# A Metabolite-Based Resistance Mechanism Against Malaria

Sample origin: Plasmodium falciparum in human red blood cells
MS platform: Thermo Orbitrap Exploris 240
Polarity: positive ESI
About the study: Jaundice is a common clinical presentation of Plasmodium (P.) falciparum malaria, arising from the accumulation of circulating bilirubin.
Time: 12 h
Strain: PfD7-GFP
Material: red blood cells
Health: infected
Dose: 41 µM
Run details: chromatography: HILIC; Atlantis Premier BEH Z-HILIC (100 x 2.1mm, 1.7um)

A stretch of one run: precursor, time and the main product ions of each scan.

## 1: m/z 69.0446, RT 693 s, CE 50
Abundant [>25%]: m/z 69.0447
Less abundant [5-25%]: m/z 41.0292; 41.1091; 44.5647; 61.0879

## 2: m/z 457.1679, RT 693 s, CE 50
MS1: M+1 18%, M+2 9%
Abundant [>25%]: m/z 58.0652; 84.9354; 127.0329; 214.8479; 251.0418; 267.0378; 310.1145; 326.1090

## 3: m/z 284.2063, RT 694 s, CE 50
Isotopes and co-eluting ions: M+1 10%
Abundant [>25%]: m/z 58.5682; 74.3455; 78.3084; 115.0426; 206.0089

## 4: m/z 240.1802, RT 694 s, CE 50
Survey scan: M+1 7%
Abundant [>25%]: m/z 56.1796; 59.6589; 67.1729; 94.2417; 103.7453; 176.0974; 212.3150; 224.0529

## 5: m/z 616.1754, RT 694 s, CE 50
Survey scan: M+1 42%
Abundant [>25%]: m/z 497.1427; 498.1506; 557.1609; 616.1793

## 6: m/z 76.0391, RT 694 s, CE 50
Abundant [>25%]: m/z 40.3235; 53.2408; 56.4387; 76.0392

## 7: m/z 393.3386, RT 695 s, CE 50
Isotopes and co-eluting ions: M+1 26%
Abundant [>25%]: m/z 251.1672; 322.2531
Less abundant [5-25%]: m/z 217.8638; 250.1584

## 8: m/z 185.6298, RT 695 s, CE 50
Abundant [>25%]: m/z 57.0658; 58.0652; 70.0653; 84.0807; 100.9672

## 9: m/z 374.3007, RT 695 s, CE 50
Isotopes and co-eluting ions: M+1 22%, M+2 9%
Abundant [>25%]: m/z 69.5293; 73.5391; 82.9256; 144.7661; 158.9457

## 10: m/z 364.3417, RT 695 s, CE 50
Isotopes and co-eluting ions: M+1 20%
Abundant [>25%]: m/z 61.8610; 65.3391; 120.1952; 173.7060; 206.9480; 357.4504

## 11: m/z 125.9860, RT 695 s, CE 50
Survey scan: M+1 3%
Abundant [>25%]: m/z 77.4899; 84.6608; 84.9596; 91.4588; 108.0442

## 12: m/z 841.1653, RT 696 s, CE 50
Abundant [>25%]: m/z 1111.3792; 3375.0698

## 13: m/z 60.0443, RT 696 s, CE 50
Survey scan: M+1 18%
Abundant [>25%]: m/z 43.0178; 60.0443
Low abundance [<5%]: m/z 42.0338

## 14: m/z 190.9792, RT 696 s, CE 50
Abundant [>25%]: m/z 49.7583; 50.6310; 52.5906; 53.8729; 65.7191; 76.7780; 90.1605; 93.7380; 174.0282

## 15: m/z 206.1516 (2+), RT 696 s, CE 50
Abundant [>25%]: m/z 58.0651; 84.0806; 206.1518
Less abundant [5-25%]: m/z 60.0806; 70.0651; 184.1571; 241.1546
Low abundance [<5%]: m/z 59.0729; 128.1070; 138.0914; 144.1385; 183.1489; 195.1493; 240.1701

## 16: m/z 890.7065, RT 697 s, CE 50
Abundant [>25%]: m/z 430.7813

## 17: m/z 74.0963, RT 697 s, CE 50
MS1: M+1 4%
Abundant [>25%]: m/z 74.0964
Less abundant [5-25%]: m/z 46.0651

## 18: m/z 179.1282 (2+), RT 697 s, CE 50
Abundant [>25%]: m/z 70.0651; 84.0807; 179.1287; 228.1707
Less abundant [5-25%]: m/z 67.0544; 85.0651; 92.0783; 124.0759; 147.6129; 152.0707; 169.0978; 183.1498; 229.1547; 340.2243

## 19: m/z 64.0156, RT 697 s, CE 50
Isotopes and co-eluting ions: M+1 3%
Abundant [>25%]: m/z 51.8800; 52.2736; 60.5133

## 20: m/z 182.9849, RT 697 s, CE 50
Abundant [>25%]: m/z 47.6793; 52.6382; 56.9424; 57.6381; 61.1389

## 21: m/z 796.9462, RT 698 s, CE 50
Abundant [>25%]: m/z 84.0809; 86.0959; 110.0715; 120.0811; 615.9832; 718.6632; 744.2401

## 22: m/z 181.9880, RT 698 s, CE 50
Abundant [>25%]: m/z 42.0275; 43.3389; 53.1733; 54.2912; 139.1229; 145.3520
Less abundant [5-25%]: m/z 42.6755

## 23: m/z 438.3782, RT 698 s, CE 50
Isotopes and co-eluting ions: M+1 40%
Abundant [>25%]: m/z 58.8743; 89.0597; 95.8324; 194.6858; 243.9569; 302.0326

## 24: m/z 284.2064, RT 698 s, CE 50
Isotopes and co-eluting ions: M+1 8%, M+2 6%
Abundant [>25%]: m/z 180.2805; 267.3361

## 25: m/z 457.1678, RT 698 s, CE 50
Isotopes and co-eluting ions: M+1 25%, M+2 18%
Abundant [>25%]: m/z 56.9020; 206.2261; 217.0532; 286.2653

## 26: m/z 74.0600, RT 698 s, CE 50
Abundant [>25%]: m/z 46.0651
Low abundance [<5%]: m/z 74.0602

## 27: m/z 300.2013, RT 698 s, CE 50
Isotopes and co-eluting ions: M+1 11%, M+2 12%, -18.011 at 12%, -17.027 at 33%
Abundant [>25%]: m/z 66.6185; 94.0717; 145.9987; 182.1479

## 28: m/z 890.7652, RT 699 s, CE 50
Abundant [>25%]: m/z 586.9619; 872.9803

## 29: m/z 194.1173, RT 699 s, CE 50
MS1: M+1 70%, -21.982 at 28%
Abundant [>25%]: m/z 58.0652; 135.0441; 194.1173
Less abundant [5-25%]: m/z 106.9253; 107.0488

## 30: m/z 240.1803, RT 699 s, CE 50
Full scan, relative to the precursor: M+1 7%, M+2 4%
Abundant [>25%]: m/z 65.5171

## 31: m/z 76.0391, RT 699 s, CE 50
Abundant [>25%]: m/z 76.0392; 76.1033

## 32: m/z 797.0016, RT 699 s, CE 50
Abundant [>25%]: m/z 84.0805; 86.0964; 110.0716; 120.0809; 129.1024; 190.7932; 283.7528; 386.2609

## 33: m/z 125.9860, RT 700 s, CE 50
Abundant [>25%]: m/z 71.0334; 84.9592; 108.0446

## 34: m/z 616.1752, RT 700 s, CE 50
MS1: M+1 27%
Abundant [>25%]: m/z 497.1451; 498.1481; 557.1627; 616.1735
Less abundant [5-25%]: m/z 130.0305; 158.1387; 192.1906; 471.2695

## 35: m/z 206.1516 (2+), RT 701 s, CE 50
Abundant [>25%]: m/z 58.0651; 84.0807; 206.1518
Less abundant [5-25%]: m/z 60.0807; 70.0650; 184.1569; 241.1543
Low abundance [<5%]: m/z 59.0728; 98.0963; 128.1067; 138.0916; 143.1542; 183.1491; 195.1489

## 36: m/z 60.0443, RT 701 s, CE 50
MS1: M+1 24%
Abundant [>25%]: m/z 43.0178; 60.0443
Low abundance [<5%]: m/z 42.0337

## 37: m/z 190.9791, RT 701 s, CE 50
Abundant [>25%]: m/z 44.5321; 47.4761; 61.8304; 62.7640; 105.9630; 183.9002

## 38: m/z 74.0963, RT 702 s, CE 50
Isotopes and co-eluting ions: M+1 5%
Abundant [>25%]: m/z 74.0964
Less abundant [5-25%]: m/z 46.0651

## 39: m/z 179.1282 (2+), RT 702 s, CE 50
Abundant [>25%]: m/z 67.0542; 70.0651; 84.0807; 92.0781; 152.0704; 179.1286; 228.1703
Less abundant [5-25%]: m/z 58.0651; 60.0808; 85.0648; 147.6127; 183.1491; 229.1533; 340.2222

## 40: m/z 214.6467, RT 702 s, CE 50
Abundant [>25%]: m/z 51.9497; 64.9097; 84.0809; 128.0822

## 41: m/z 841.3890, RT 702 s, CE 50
Abundant [>25%]: m/z 831.9510

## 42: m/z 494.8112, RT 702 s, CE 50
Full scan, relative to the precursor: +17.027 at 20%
Abundant [>25%]: m/z 100.7978; 121.2991; 121.6204; 139.8574; 176.9022; 308.5898

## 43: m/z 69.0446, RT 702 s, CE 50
Abundant [>25%]: m/z 69.0447
Less abundant [5-25%]: m/z 47.1471; 48.8070; 65.5540

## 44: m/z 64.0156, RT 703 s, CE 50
Abundant [>25%]: m/z 48.4008; 56.5999; 60.1598

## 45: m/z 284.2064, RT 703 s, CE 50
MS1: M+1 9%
Abundant [>25%]: m/z 69.5691; 72.0798; 88.0448; 176.9428

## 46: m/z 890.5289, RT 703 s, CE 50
Abundant [>25%]: m/z 469.4278; 540.3427; 567.0513; 607.8688; 614.0552; 615.0024; 659.1905; 663.3129; 665.0837; 693.3763; 698.7822; 782.2747; 803.3966; 879.7884

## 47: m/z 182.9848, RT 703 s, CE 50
Abundant [>25%]: m/z 46.8608; 72.3746; 112.8729

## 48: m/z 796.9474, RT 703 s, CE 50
Abundant [>25%]: m/z 84.0806; 109.6475; 120.0809; 136.5166; 204.5481; 251.6936

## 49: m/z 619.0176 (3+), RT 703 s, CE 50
Abundant [>25%]: m/z 188.7839; 221.6185; 332.5116; 738.8167; 1034.8564; 1337.6761; 1591.6520

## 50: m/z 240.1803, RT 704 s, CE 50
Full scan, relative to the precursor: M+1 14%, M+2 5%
Abundant [>25%]: m/z 57.4597; 75.8453; 83.2853; 87.8023; 153.3980; 160.3060

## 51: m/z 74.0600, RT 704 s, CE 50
Abundant [>25%]: m/z 46.0651
Low abundance [<5%]: m/z 74.0601

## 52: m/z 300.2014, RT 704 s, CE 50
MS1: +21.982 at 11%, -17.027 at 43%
Abundant [>25%]: m/z 53.5082; 62.7235; 84.6926; 97.9859; 131.7157

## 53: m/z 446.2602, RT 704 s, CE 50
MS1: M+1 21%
Abundant [>25%]: m/z 52.9338; 70.0651; 391.0537
Less abundant [5-25%]: m/z 136.1660

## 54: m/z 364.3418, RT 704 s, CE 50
Abundant [>25%]: m/z 56.2894; 58.5210; 70.5845; 84.9252; 91.1967; 112.8209; 120.1046

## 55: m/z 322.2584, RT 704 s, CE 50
Abundant [>25%]: m/z 100.6932; 105.5533; 118.5293; 201.8823

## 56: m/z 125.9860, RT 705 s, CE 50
Abundant [>25%]: m/z 84.9594; 92.8714; 108.0446

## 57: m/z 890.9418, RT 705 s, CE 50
Abundant [>25%]: m/z 1193.3201; 5044.4873; 5295.9824

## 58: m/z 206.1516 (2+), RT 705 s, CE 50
Abundant [>25%]: m/z 84.0807; 206.1518
Less abundant [5-25%]: m/z 58.0651; 60.0807; 70.0651; 184.1563; 241.1547
Low abundance [<5%]: m/z 59.0729; 67.0542; 128.1064; 138.0913; 183.1485; 195.1490; 240.1703

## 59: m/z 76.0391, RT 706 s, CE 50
Abundant [>25%]: m/z 40.1991; 40.6293; 42.6056; 47.0012; 49.2779; 49.7758; 50.3666; 51.3656; 51.9121; 59.4644; 64.7758; 69.7797; 70.1581; 73.1779

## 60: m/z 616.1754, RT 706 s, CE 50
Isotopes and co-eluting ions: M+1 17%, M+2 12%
Abundant [>25%]: m/z 497.1422; 498.1498; 557.1673; 616.1769
Less abundant [5-25%]: m/z 95.1124; 303.8683; 572.3135

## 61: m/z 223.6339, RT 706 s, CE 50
Abundant [>25%]: m/z 70.0650; 84.0808
Less abundant [5-25%]: m/z 192.4015

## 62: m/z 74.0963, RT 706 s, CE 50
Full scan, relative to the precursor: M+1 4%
Abundant [>25%]: m/z 74.0964
Less abundant [5-25%]: m/z 46.0651

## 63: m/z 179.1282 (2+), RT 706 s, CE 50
Abundant [>25%]: m/z 70.0651; 84.0807; 92.0781; 152.0707; 179.1285; 228.1704
Less abundant [5-25%]: m/z 58.0651; 60.0807; 67.0542; 85.0646; 147.6124; 183.1494; 229.1540; 340.2243

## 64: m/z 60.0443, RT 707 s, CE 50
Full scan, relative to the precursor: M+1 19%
Abundant [>25%]: m/z 43.0178; 60.0443
Low abundance [<5%]: m/z 42.0336

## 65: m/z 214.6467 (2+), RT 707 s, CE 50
Abundant [>25%]: m/z 67.0542; 70.0651; 84.0805; 90.0550; 147.6139; 170.1224; 228.1702; 294.2179; 357.2520
Less abundant [5-25%]: m/z 66.1697; 125.0517; 152.0707; 191.6458; 214.6484

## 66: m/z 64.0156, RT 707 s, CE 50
Abundant [>25%]: m/z 41.8777

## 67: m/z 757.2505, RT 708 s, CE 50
Abundant [>25%]: m/z 86.0966; 88.0269; 110.0710; 146.8659

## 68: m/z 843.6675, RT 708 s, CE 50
Abundant [>25%]: m/z 103.0537; 110.0713; 233.8425; 294.8600

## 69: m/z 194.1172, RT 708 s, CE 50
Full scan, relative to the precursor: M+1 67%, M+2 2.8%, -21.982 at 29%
Abundant [>25%]: m/z 58.0652; 135.0441; 194.1169
Less abundant [5-25%]: m/z 107.0492; 120.9653

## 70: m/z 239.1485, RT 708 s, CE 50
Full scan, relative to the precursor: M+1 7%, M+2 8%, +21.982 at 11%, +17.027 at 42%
Abundant [>25%]: m/z 89.0599

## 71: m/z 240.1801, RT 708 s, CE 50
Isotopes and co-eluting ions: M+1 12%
Abundant [>25%]: m/z 58.0656; 98.8422

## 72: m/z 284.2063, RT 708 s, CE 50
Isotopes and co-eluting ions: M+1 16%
Abundant [>25%]: m/z 69.8134; 77.5861; 228.4289

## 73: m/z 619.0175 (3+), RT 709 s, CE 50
Abundant [>25%]: m/z 386.6081; 1499.1082

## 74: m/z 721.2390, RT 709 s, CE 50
Abundant [>25%]: m/z 103.9120; 117.9294; 155.2013; 369.8831; 454.5507

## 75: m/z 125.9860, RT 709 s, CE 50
Abundant [>25%]: m/z 62.3470; 70.8841; 80.0505; 103.7649; 108.0442

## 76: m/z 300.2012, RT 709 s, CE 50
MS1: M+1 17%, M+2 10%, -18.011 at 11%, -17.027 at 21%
Abundant [>25%]: m/z 70.5418; 89.0601; 136.8562; 217.2868; 247.4919

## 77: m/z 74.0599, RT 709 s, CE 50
Abundant [>25%]: m/z 46.0651
Low abundance [<5%]: m/z 74.0601

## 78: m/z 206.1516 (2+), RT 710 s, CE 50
Abundant [>25%]: m/z 58.0651; 84.0807; 206.1519
Less abundant [5-25%]: m/z 60.0807; 70.0651; 241.1543
Low abundance [<5%]: m/z 59.0729; 85.0646; 128.1074; 138.0916; 183.1485; 184.1566; 240.1694; 242.1582

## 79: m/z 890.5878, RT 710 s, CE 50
Abundant [>25%]: m/z 992.4952; 1003.0497; 1079.7366; 1522.0587; 2246.2249; 3318.2156; 5244.6147

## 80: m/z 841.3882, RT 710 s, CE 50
Abundant [>25%]: m/z 409.6570; 412.9995; 479.7409; 481.5901; 519.8015; 544.3525; 545.1974; 585.0290; 592.1606; 596.3261; 635.8343; 651.6916; 816.0247; 831.1471

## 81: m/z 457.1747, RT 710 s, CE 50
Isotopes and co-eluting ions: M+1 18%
Abundant [>25%]: m/z 53.1742; 80.6816; 125.3680; 126.7635; 168.3200; 211.1380; 216.3447; 272.5760; 312.6066; 403.9950; 410.8335

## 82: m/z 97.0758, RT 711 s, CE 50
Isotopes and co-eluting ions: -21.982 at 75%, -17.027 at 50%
Abundant [>25%]: m/z 97.0759
Less abundant [5-25%]: m/z 48.9578

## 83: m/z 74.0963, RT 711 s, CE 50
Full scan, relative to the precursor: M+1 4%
Abundant [>25%]: m/z 74.0964
Less abundant [5-25%]: m/z 46.0651

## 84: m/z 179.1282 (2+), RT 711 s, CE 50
Abundant [>25%]: m/z 70.0651; 84.0807; 92.0781; 152.0705; 179.1284; 228.1707; 229.1543
Less abundant [5-25%]: m/z 60.0807; 67.0542; 85.0647; 147.6126; 169.0971; 183.1490; 340.2226

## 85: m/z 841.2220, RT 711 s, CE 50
Abundant [>25%]: m/z 574.1600

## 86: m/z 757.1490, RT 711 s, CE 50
Abundant [>25%]: m/z 84.0805; 95.1118; 127.1204; 180.0361; 193.8293; 242.8376; 752.0922

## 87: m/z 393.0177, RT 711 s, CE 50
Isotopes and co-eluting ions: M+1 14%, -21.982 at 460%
Abundant [>25%]: m/z 72.0898; 142.9482; 181.0099; 187.0256; 270.7462; 322.2522

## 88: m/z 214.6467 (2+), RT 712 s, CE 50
Abundant [>25%]: m/z 67.0543; 70.0653; 84.0808; 152.0709; 228.1710; 294.2176
Less abundant [5-25%]: m/z 90.0550; 147.6127; 169.0972; 191.6444; 206.1331; 214.6477; 357.2497; 409.9799

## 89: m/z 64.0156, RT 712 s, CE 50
Abundant [>25%]: m/z 43.6862; 43.8776; 44.9427; 44.9573; 46.8798; 47.2348; 48.4387; 48.9452; 49.4533; 52.5299; 53.7374; 56.4902; 58.3138; 59.1411

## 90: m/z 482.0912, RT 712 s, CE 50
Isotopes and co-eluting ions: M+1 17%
Abundant [>25%]: m/z 77.0642; 89.0605; 133.0853; 137.0468; 221.8599

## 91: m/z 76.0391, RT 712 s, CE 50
Abundant [>25%]: m/z 49.1351; 58.7405; 68.5065; 70.1084
